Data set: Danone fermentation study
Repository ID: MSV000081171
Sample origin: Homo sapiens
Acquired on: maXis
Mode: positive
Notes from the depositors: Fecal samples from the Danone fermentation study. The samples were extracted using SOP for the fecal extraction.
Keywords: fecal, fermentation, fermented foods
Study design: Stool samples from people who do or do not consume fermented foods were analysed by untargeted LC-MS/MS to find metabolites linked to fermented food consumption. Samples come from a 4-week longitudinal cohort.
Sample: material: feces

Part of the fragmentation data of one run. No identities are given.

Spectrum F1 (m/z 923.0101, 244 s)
245.937=7
247.933=14
250.913=7
299.926=4
319.934=6
321.932=14
341.935=5
431.951=3
433.944=6
451.951=4
453.947=5
545.964=4
565.966=17
566.952=6
655.981=4
657.968=5
675.981=4
677.977=47
678.978=6
789.991=54
790.999=8
923.014=100

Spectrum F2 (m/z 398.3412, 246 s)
93.070=14
105.034=8
123.010=6
125.091=13
145.096=7
163.044=7
166.090=7
174.074=7
175.041=12
199.068=8
203.129=7
209.113=8
217.073=10
223.136=7
228.128=7
229.083=6
279.142=9
283.018=7
361.200=9
381.195=8
396.295=7
398.342=100

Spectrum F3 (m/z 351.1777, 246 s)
83.084=3
89.059=3
105.031=3
134.997=3
137.101=3
145.056=3
145.099=3
153.083=3
163.076=3
179.103=4
223.147=3
225.083=3
237.080=3
240.098=3
258.113=3
259.211=3
263.198=3
305.840=3
340.871=3
349.154=9
349.191=8
351.179=100

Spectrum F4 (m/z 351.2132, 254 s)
91.052=2
111.081=3
141.089=2
166.132=2
201.097=2
215.062=4
219.153=2
229.062=2
233.059=3
247.091=3
259.098=2
260.170=3
278.955=4
291.202=3
293.215=4
295.159=3
332.686=2
333.221=4
341.158=3
349.165=4
349.198=16
351.216=100

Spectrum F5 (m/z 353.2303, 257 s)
351.182=16
351.215=58
353.231=100

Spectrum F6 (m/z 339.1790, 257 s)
337.105=100
339.178=17

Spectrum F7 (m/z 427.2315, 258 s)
83.086=3
123.046=2
125.095=4
149.064=3
153.097=3
173.119=3
175.112=3
179.048=3
189.173=3
207.129=2
211.136=5
293.211=3
311.175=3
311.222=3
314.128=3
395.277=5
398.141=3
411.262=3
418.311=3
425.215=21
425.247=11
427.232=100

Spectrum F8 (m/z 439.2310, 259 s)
107.071=6
141.067=6
141.093=8
145.099=6
180.109=9
183.115=6
195.169=6
201.128=8
213.106=7
253.141=6
263.077=6
282.152=8
299.104=6
312.245=8
390.232=6
415.177=7
423.228=7
423.312=7
437.168=8
437.235=17
437.291=9
439.232=100

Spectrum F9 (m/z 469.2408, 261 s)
101.073=5
134.102=6
154.118=5
173.019=5
205.130=7
211.096=6
233.139=7
245.138=6
261.112=10
281.138=6
282.143=6
328.688=6
335.198=6
348.215=7
370.208=7
390.117=6
433.261=6
461.660=5
466.187=6
466.299=6
467.227=30
469.241=100

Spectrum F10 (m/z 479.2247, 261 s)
127.113=9
162.057=7
180.065=16
191.147=6
197.135=9
211.099=6
235.092=7
261.101=6
261.143=6
328.238=5
354.281=6
364.173=26
398.658=6
415.260=7
436.030=8
442.300=6
452.098=7
459.267=11
463.351=7
476.211=8
477.290=12
479.225=100

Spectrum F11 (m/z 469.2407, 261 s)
125.099=7
136.102=6
139.038=5
139.114=8
233.073=5
261.111=14
263.092=5
267.120=5
269.145=6
311.224=5
319.152=5
327.184=5
328.135=5
339.143=5
349.203=8
355.282=5
449.244=7
453.254=8
466.251=9
467.223=22
467.276=13
469.244=100

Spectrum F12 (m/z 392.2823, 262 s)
99.083=10
128.082=8
137.094=9
142.998=8
151.117=8
169.104=12
173.131=8
176.120=9
189.130=8
211.067=9
219.187=8
268.153=8
269.007=8
319.223=9
329.182=14
342.235=9
346.207=7
350.116=9
357.140=11
376.205=9
377.275=15
392.278=100

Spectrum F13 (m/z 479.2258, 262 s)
121.104=8
163.067=8
180.068=37
211.070=9
235.153=8
239.127=10
275.156=10
289.180=10
292.155=35
313.174=11
322.146=10
364.176=11
418.270=12
442.652=10
459.258=17
459.314=11
460.319=8
476.281=13
477.254=20
477.279=19
477.318=18
479.225=100

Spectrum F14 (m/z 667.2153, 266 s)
337.103=61
337.197=9
338.109=6
351.210=5
353.054=5
353.099=100
353.230=5
354.105=18
665.366=4

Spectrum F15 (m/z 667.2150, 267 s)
335.228=4
337.103=46
337.198=6
338.109=9
353.058=6
353.100=100
353.236=8
354.104=23
665.354=6

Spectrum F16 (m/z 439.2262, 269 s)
155.074=7
169.047=10
203.109=7
229.076=7
251.000=8
254.148=7
276.195=10
285.131=12
299.078=10
317.186=7
335.228=7
353.701=7
365.220=7
391.653=10
403.163=8
417.096=8
423.268=9
436.282=9
437.214=12
437.253=42
437.299=36
439.228=100

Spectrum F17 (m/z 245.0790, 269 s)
107.039=6
148.980=6
150.059=7
160.972=5
170.059=7
184.052=8
190.099=9
192.091=10
217.021=7
217.095=9
227.091=6
227.121=5
229.079=6
233.066=7
233.141=7
235.136=7
241.047=9
241.752=5
242.134=8
243.047=5
243.290=9
245.080=100

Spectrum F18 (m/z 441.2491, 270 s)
129.053=9
135.086=8
139.033=7
163.113=11
170.120=8
175.114=7
184.070=7
223.170=8
226.107=7
231.011=8
245.081=12
281.067=11
285.062=11
286.700=8
365.749=8
370.141=8
387.264=9
405.282=7
407.244=8
425.256=11
439.234=100
441.246=27

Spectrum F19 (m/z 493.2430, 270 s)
125.998=2
133.097=2
135.083=2
175.094=2
245.143=2
249.107=10
249.144=2
250.113=4
267.133=3
273.163=2
283.154=3
286.175=2
305.134=9
306.148=3
323.148=3
455.224=2
479.304=2
491.223=5
491.254=5
491.299=3
491.359=2
493.242=100

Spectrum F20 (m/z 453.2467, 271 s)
111.084=5
143.078=5
181.126=6
189.827=6
209.115=5
227.125=12
233.074=6
234.093=5
249.146=5
253.084=7
259.101=5
263.086=5
265.137=6
293.212=10
332.154=8
333.151=5
356.180=5
391.127=5
437.208=5
439.227=5
451.266=25
453.249=100

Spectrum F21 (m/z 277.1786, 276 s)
93.071=5
105.035=5
119.086=3
131.081=7
134.060=4
147.070=5
147.119=5
196.061=5
197.015=4
207.130=4
233.039=5
233.074=4
243.205=4
249.092=5
257.072=4
259.047=4
259.129=4
261.192=5
269.110=6
273.131=4
275.221=4
277.177=100

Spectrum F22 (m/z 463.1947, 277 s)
95.083=5
153.126=5
197.013=8
248.186=5
251.129=5
278.050=6
280.189=33
287.093=7
332.188=6
347.105=10
361.090=5
362.161=5
365.274=5
385.193=6
389.236=5
405.147=7
425.230=8
425.349=5
445.229=7
447.330=5
461.266=12
463.194=100

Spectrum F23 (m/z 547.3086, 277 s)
123.081=15
143.109=12
153.051=9
227.125=18
233.081=16
303.167=12
335.184=19
337.105=100
338.111=41
341.209=12
349.203=9
351.172=9
360.209=10
373.224=9
387.210=19
387.237=25
389.205=9
391.478=9
451.150=9
531.265=10
545.264=9
545.329=21

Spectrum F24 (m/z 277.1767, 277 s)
81.068=4
84.080=5
95.087=9
109.102=5
111.115=4
149.084=4
150.132=4
151.112=4
163.028=6
175.148=5
177.130=5
183.137=4
190.095=4
209.053=6
213.105=7
217.201=4
231.178=7
237.122=5
260.192=4
269.110=5
275.191=6
277.178=100

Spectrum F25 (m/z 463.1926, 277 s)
97.065=6
97.106=7
155.070=6
215.176=7
229.070=6
233.157=5
246.171=5
256.170=6
259.162=8
280.188=11
288.141=7
299.069=8
309.212=6
331.086=5
344.208=6
347.105=9
355.356=7
362.191=13
381.200=6
461.215=14
461.250=16
463.193=100

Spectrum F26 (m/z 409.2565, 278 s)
85.050=4
101.022=3
123.051=4
130.122=3
133.103=3
148.059=3
164.122=3
177.022=3
182.099=3
187.021=3
229.052=5
229.144=4
327.155=3
335.194=3
339.250=4
390.126=4
391.231=3
392.232=3
393.226=4
407.203=6
407.233=11
409.259=100

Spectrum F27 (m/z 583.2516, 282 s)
99.079=4
169.085=5
266.147=5
267.161=9
269.138=15
297.086=4
333.194=6
335.185=5
335.214=7
337.106=100
337.186=7
337.237=12
338.108=18
339.110=6
354.211=5
417.299=4
536.179=5
562.827=4
580.303=7
580.358=17
581.298=11
581.343=9

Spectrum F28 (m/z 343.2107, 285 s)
95.085=6
105.033=20
107.089=4
137.094=5
153.089=8
163.076=100
164.076=18
171.099=6
177.098=5
183.101=4
189.114=6
195.111=5
201.109=6
227.124=6
263.207=5
315.132=5
325.213=9
341.192=5
343.215=8

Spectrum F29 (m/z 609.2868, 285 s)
167.074=7
189.113=8
227.116=7
279.230=19
290.145=6
295.186=7
303.159=9
337.105=13
337.204=9
337.236=6
351.161=8
371.208=10
381.157=6
421.143=6
423.197=8
589.345=11
606.344=10
606.387=11
607.261=8
607.310=26
607.347=17
609.285=100

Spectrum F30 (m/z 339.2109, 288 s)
211.094=5
337.104=100
339.213=9

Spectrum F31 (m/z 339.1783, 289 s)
211.094=5
337.104=100
337.234=5
339.180=15

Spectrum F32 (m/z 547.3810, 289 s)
89.058=5
115.075=5
171.103=7
175.112=4
211.174=4
233.081=6
261.112=7
308.072=5
337.107=58
337.184=5
338.109=11
355.212=5
360.675=5
371.205=6
390.204=5
430.263=5
467.320=5
511.293=5
526.983=6
529.276=5
545.335=8
547.385=100

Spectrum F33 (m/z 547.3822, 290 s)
115.958=9
217.147=6
221.128=6
233.068=10
259.054=8
307.098=10
311.226=5
318.169=5
335.193=8
335.227=7
337.101=44
337.237=8
353.196=9
370.290=7
394.234=5
447.273=7
453.207=6
456.282=6
545.283=9
545.320=10
545.356=12
547.377=100

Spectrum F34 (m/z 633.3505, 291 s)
97.105=30
133.088=66
153.130=31
227.126=100
245.143=36
319.159=33
321.132=32
337.113=54
365.136=30
399.238=48
427.234=54
445.248=44
453.748=32
517.225=30
595.359=45
596.442=31
612.318=49
630.420=43
630.477=74
631.346=47
631.409=38
631.488=31

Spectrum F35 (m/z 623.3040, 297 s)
177.053=5
291.927=4
307.151=6
307.188=21
308.191=4
310.224=4
311.192=6
335.221=5
337.110=8
338.109=4
351.213=4
435.200=10
443.166=4
451.055=4
491.280=4
603.324=4
620.343=4
620.372=6
621.329=5
621.388=10
621.424=10
623.305=100

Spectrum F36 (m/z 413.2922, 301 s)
97.093=5
117.069=4
119.086=97
135.080=25
161.098=5
172.130=6
189.912=5
199.116=7
213.142=5
221.137=5
249.189=5
255.197=4
296.144=7
306.163=6
351.212=4
365.211=6
367.264=4
378.857=5
379.257=4
411.252=13
411.737=6
413.289=100

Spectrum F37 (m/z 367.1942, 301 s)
149.066=6
151.104=7
180.989=19
198.999=7
205.122=4
211.051=5
237.052=7
255.065=6
270.123=4
289.137=4
329.246=4
349.245=5
365.136=100
365.196=15
365.235=5

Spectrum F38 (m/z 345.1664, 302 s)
105.032=38
113.098=5
113.146=5
137.095=5
141.060=6
151.096=6
157.019=6
163.076=100
164.084=10
167.069=6
173.122=6
187.130=6
189.113=7
191.045=9
226.011=6
227.044=5
241.133=7
273.125=6
292.014=5
293.124=5
343.207=7
345.167=63

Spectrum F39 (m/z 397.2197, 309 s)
111.081=4
119.079=4
137.065=3
149.096=5
179.084=4
188.085=5
195.090=3
206.170=4
244.172=4
281.184=4
290.267=3
300.174=4
321.210=4
353.128=6
353.203=4
354.289=4
362.721=4
363.289=4
369.197=5
395.208=4
395.248=10
397.220=100

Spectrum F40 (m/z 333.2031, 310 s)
105.034=14
149.060=100
150.064=12
212.986=4
254.048=4
319.099=4
331.186=27
333.204=35

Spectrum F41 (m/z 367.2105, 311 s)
365.137=100
365.229=9
367.210=47

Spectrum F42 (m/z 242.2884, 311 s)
81.070=6
85.064=5
95.083=4
99.076=9
111.115=5
115.999=5
132.044=5
158.943=3
173.133=4
185.092=4
199.069=5
200.935=5
202.218=4
207.171=3
217.077=5
225.188=12
227.056=4
231.062=6
242.287=100

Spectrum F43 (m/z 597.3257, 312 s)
125.093=2
133.101=2
179.097=3
213.110=2
233.115=2
254.126=2
277.225=2
305.103=2
373.227=2
397.728=3
423.214=2
432.715=2
520.266=2
541.348=3
576.330=2
580.285=4
583.252=2
594.287=2
594.318=3
595.307=17
595.355=6
597.327=100

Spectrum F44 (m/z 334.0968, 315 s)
105.033=11
149.060=100
150.063=14
334.097=24

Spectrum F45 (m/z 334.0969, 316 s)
105.034=13
149.060=100
150.063=14
215.023=5
334.097=26

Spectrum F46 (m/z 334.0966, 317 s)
105.033=12
149.060=100
150.064=13
197.013=4
215.024=4
334.097=35

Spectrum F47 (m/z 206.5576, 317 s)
77.040=8
105.033=100
106.040=13
124.089=6
133.100=10
148.089=26
160.986=6
162.997=8
165.111=49
168.992=5
178.998=25
180.951=7
194.973=5
195.052=32
197.011=49
198.008=7
204.058=27

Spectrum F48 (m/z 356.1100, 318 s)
81.074=4
105.033=8
107.082=9
133.061=4
133.102=5
149.031=6
149.060=100
160.989=4
171.106=6
179.001=6
193.122=7
197.148=5
209.151=6
215.187=4
285.061=5
291.233=5
292.235=4
293.236=5
311.070=5
320.231=5
337.237=14
354.270=4

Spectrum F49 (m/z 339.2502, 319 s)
337.105=100
339.251=21

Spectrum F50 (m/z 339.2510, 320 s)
337.105=100
339.251=14

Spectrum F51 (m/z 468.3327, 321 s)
121.099=10
125.094=10
126.126=8
135.078=7
138.127=7
215.150=7
236.161=6
239.132=8
245.161=7
297.230=7
303.196=6
312.144=10
334.106=9
387.300=8
415.282=18
433.299=14
450.314=11
451.309=56
452.315=16
465.279=6
466.268=7
468.333=100

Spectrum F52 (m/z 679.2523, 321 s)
337.104=66
338.105=15
365.135=100
366.142=23
677.449=7

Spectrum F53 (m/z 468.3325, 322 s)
109.098=11
149.028=10
155.099=8
157.095=10
183.100=12
245.030=9
254.207=11
277.186=9
278.211=11
293.267=11
294.205=10
296.227=12
323.152=8
335.672=12
352.216=8
353.155=9
424.040=11
431.259=12
433.300=18
451.306=17
465.301=13
468.327=100

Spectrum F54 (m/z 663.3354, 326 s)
229.074=4
243.090=5
249.110=9
261.099=6
299.257=6
337.104=100
337.235=44
338.108=12
338.238=6
349.198=10
353.097=12
663.330=37

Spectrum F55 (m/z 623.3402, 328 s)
130.998=6
143.089=6
183.123=6
297.712=6
307.195=11
309.168=7
318.890=7
319.247=6
337.102=10
338.113=10
339.198=6
339.245=13
365.137=14
415.217=5
435.235=8
437.220=8
565.068=6
588.390=8
603.378=6
620.369=7
621.333=16
623.342=100

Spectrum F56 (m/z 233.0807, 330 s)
101.022=15
102.022=4
121.102=7
126.996=6
127.090=5
153.105=6
175.094=5
198.019=6
207.056=4
209.112=7
213.046=5
215.022=6
215.181=8
217.161=6
217.204=6
233.078=100

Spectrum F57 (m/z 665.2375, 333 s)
335.218=5
337.106=48
338.111=9
351.121=100
352.127=14

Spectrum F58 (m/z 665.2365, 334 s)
337.106=96
338.109=9
351.120=100
351.177=5
352.122=17
353.236=5
663.388=4

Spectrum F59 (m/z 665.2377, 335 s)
337.106=69
338.106=14
351.121=100
352.124=28
663.398=4
663.452=5

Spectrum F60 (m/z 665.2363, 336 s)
337.050=6
337.105=74
338.107=15
338.246=5
339.106=4
349.197=6
351.121=100
352.128=19
353.129=5
391.247=8
662.355=5
663.415=5

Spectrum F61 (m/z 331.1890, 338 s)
105.031=8
149.060=77
150.061=3
155.107=6
221.145=4
237.223=3
329.207=3
331.187=100

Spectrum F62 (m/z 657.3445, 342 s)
89.059=14
133.087=8
163.075=12
191.171=7
213.174=8
233.112=10
257.178=9
331.140=8
337.106=58
338.106=15
343.189=10
343.225=100
344.224=8
345.181=26
346.189=10
348.162=9
391.233=7
477.195=10
641.466=8
654.373=14
655.295=13
657.348=8

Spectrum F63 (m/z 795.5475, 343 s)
143.106=4
157.093=4
184.073=4
249.144=3
263.163=4
277.095=6
337.105=4
383.253=5
394.982=4
409.131=4
437.225=5
451.251=5
463.545=4
467.261=4
481.323=5
493.304=7
554.290=4
792.418=4
792.465=4
793.453=4
793.514=4
795.546=100
